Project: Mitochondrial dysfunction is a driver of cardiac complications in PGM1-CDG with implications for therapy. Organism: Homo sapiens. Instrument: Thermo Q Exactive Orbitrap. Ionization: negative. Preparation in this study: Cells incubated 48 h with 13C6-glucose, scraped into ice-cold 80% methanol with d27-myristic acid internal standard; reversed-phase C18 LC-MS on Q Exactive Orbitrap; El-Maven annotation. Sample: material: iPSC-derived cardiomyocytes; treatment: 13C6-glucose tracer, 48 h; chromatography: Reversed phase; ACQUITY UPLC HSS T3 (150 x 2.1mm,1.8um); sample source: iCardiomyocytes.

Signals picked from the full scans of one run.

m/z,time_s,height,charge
148.044,115,4.7e6,1
140.012,116,1.6e7,-
116.929,117,6.9e6,-
291.988,117,1.1e6,1
155.002,118,1.9e6,-
236.976,118,1.6e6,-
232.975,118,1.0e6,-
411.935,118,5.0e5,-
78.959,119,1.1e6,-
140.012,122,1.7e7,-
116.929,123,7.6e6,-
255.952,123,8.3e5,-
140.012,125,1.6e7,-
281.030,126,1.1e6,1
235.978,126,6.9e5,-
316.971,126,9.0e5,-
78.959,128,1.1e6,-
168.067,128,5.3e5,-
256.950,128,7.4e5,-
119.035,129,3.5e6,-
148.044,134,4.5e6,1
119.035,136,3.8e6,-
141.017,138,9.9e6,-
130.087,138,4.6e6,-
78.959,142,9.8e5,-
140.012,142,1.5e7,-
130.087,142,1.0e7,-
249.978,142,2.1e6,-
119.035,144,3.6e6,-
130.087,145,1.1e7,-
119.035,145,3.3e6,-
140.012,146,1.4e7,-
207.967,146,6.5e5,-
140.012,147,1.4e7,-
141.017,149,6.8e6,-
130.087,151,1.5e7,-
140.012,154,1.4e7,-
141.017,154,1.0e7,-
119.035,155,4.2e6,-
141.017,160,7.3e6,-
140.012,163,1.0e7,-
180.067,166,7.7e6,-
306.049,166,8.4e5,-
307.046,166,1.7e6,-
212.090,166,1.2e6,1
140.012,167,1.0e7,-
119.035,169,4.2e6,-
141.017,170,8.0e6,-
180.067,171,7.1e6,1
119.035,174,3.8e6,-
140.012,176,1.2e7,-
116.929,184,9.7e6,-
115.921,186,3.1e6,-
78.959,192,9.8e5,-
141.017,193,8.0e6,-
115.921,194,3.1e6,-
119.035,195,4.2e6,-
116.929,197,1.0e7,-
116.929,198,1.1e7,-
78.959,198,1.0e6,-
116.929,205,1.1e7,-
116.929,209,1.2e7,-
281.030,209,2.1e6,1
78.959,210,1.5e6,-
222.015,210,1.4e6,-
119.035,211,3.7e6,-
141.017,211,8.5e6,1
323.077,211,9.3e5,-
116.929,217,1.1e7,-
141.017,222,9.4e6,-
242.080,223,6.8e6,-
119.035,223,3.6e6,-
228.064,223,6.2e5,-
168.043,226,3.0e6,-
78.959,226,8.7e5,-
243.083,226,5.3e5,-
116.929,231,1.0e7,-
140.012,231,7.9e6,-
119.035,232,3.6e6,-
141.017,232,9.0e6,-
122.025,232,1.5e6,-
141.017,241,1.0e7,-
115.921,241,2.9e6,-
119.035,243,3.8e6,-
116.929,244,1.0e7,-
141.017,244,9.2e6,-
140.012,247,5.4e6,-
116.929,247,9.5e6,-
141.017,249,1.1e7,-
119.035,251,3.6e6,-
212.075,252,1.5e7,-
116.929,252,9.6e6,-
140.012,252,4.8e6,-
116.929,255,8.4e6,-
115.921,259,3.1e6,-
119.035,263,3.4e6,-
142.020,264,4.9e5,-
119.035,268,3.8e6,-
119.035,273,3.5e6,-
141.017,275,9.6e6,1
141.017,276,1.1e7,1
115.921,277,2.8e6,-
141.017,279,1.1e7,-
155.002,282,2.8e6,-
141.017,283,1.2e7,1
141.017,284,1.0e7,1
119.035,286,4.9e6,-
140.012,286,2.9e6,1
115.921,288,2.9e6,-
116.929,295,1.0e7,-
141.017,297,1.3e7,-
115.921,297,3.0e6,-
164.072,299,2.1e6,-
119.035,303,3.5e6,-
115.921,304,3.1e6,-
146.046,306,2.9e6,-
148.053,307,1.9e6,-
146.046,309,3.7e6,-
148.053,309,2.3e6,-
119.035,313,3.6e6,-
146.046,318,5.4e6,-
148.053,318,3.7e6,-
156.103,319,3.5e6,-
217.003,320,1.6e6,-
146.046,321,7.3e6,-
119.035,323,4.3e6,-
141.017,324,1.2e7,-
140.012,324,2.0e6,-
148.053,325,5.9e6,-
115.921,325,3.1e6,-
221.958,325,2.1e6,-
177.968,325,1.2e6,-
174.955,325,7.3e5,-
220.960,325,1.3e6,-
146.046,328,8.0e6,-
115.921,334,2.7e6,-
148.053,335,5.7e6,-
146.046,337,8.5e6,-
164.072,337,3.8e6,-
116.929,337,1.2e7,-
119.035,338,4.5e6,-
115.921,339,2.6e6,-
141.017,340,1.2e7,-
236.971,340,8.0e6,-
303.960,341,8.3e5,-
119.035,342,4.7e6,-
149.056,344,2.7e6,-
318.973,344,7.0e5,-
146.046,345,9.9e6,-
164.072,348,9.5e6,-
148.053,348,7.3e6,-
148.053,351,9.1e6,-
158.119,351,2.9e6,1
340.033,351,6.6e5,1
341.030,351,1.3e6,1
119.035,352,4.4e6,-
246.074,352,1.0e6,1
146.046,353,1.4e7,-
149.056,353,3.7e6,-
99.009,353,4.9e5,-
148.053,355,9.5e6,-
223.020,356,5.3e5,-
148.053,357,1.0e7,-
119.035,359,4.5e6,-
121.030,359,2.4e6,-
141.017,360,1.3e7,-
115.921,360,3.2e6,-
201.025,360,6.9e5,1
148.053,361,1.1e7,-
149.056,362,5.0e6,-
189.052,362,6.5e5,1
119.035,364,4.2e6,-
160.062,367,5.5e6,-
119.035,367,5.1e6,-
182.043,367,4.9e5,-
149.056,367,5.1e6,-
117.929,367,1.8e6,-
222.955,367,4.9e5,-
148.053,368,1.2e7,-
316.978,368,1.8e6,-
302.963,370,6.1e5,-
208.950,372,2.2e6,-
300.127,372,6.7e5,1
116.929,372,1.5e7,-
149.056,372,5.7e6,-
148.053,373,1.4e7,-
317.976,373,2.2e6,-
271.940,373,1.5e6,-
213.908,373,7.6e5,-
147.049,376,7.1e6,-
127.001,376,1.8e6,-
132.030,377,3.9e6,-
155.002,377,3.3e6,-
151.063,377,1.6e6,-
150.059,378,5.1e6,-
128.035,378,2.4e6,-
130.042,378,1.3e6,-
149.056,378,8.2e6,-
141.017,380,1.2e7,-
119.035,380,4.6e6,-
